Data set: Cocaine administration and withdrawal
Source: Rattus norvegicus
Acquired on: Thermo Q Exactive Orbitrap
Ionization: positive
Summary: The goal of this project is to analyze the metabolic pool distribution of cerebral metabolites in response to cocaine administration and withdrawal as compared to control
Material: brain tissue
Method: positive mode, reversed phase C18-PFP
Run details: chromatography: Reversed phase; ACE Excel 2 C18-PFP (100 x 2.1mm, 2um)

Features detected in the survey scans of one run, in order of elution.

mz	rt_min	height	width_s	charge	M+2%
461.4	5.61	9.1e4	3	-	-
581.8	5.61	3.3e4	3	-	-
403.4	5.62	8.4e4	4	1	-
656.5	5.62	4.5e4	5	-	-
343.1	5.63	7.4e4	3	-	-
449.7	5.63	5.3e4	7	-	-
547.5	5.63	4.3e4	3	-	-
690.4	5.63	4.2e4	5	-	-
754.4	5.63	3.7e4	8	-	-
548.5	5.63	3.3e4	3	-	-
384.5	5.63	3.3e4	2	-	-
444.2	5.63	3.3e4	11	-	-
563.3	5.64	1.0e5	2	1	-
352.4	5.64	9.7e4	2	-	-
553.0	5.64	6.7e4	2	-	-
562.3	5.64	6.7e4	1	-	-
325.3	5.64	6.4e4	3	-	-
571.3	5.64	6.4e4	2	-	-
363.1	5.64	5.9e4	3	-	-
573.4	5.64	5.8e4	2	1	-
341.1	5.64	4.5e4	2	-	-
717.4	5.64	4.0e4	7	-	-
589.6	5.64	3.9e4	2	-	-
680.4	5.64	3.8e4	6	-	-
490.4	5.64	3.7e4	3	-	-
567.4	5.64	3.6e4	3	-	-
647.7	5.64	3.5e4	6	-	-
657.4	5.64	3.2e4	14	-	-
345.0	5.64	6.4e4	3	-	-
710.3	5.64	6.4e4	3	1	-
342.4	5.64	5.8e4	5	-	-
565.2	5.64	5.7e4	2	-	-
340.4	5.64	5.3e4	2	-	-
344.2	5.64	5.2e4	3	-	-
479.2	5.64	4.4e4	6	-	-
713.6	5.64	3.9e4	8	-	-
463.4	5.64	3.7e4	5	-	-
764.5	5.64	3.2e4	5	-	-
305.2	5.65	1.3e5	3	-	-
708.3	5.65	7.8e4	2	-	-
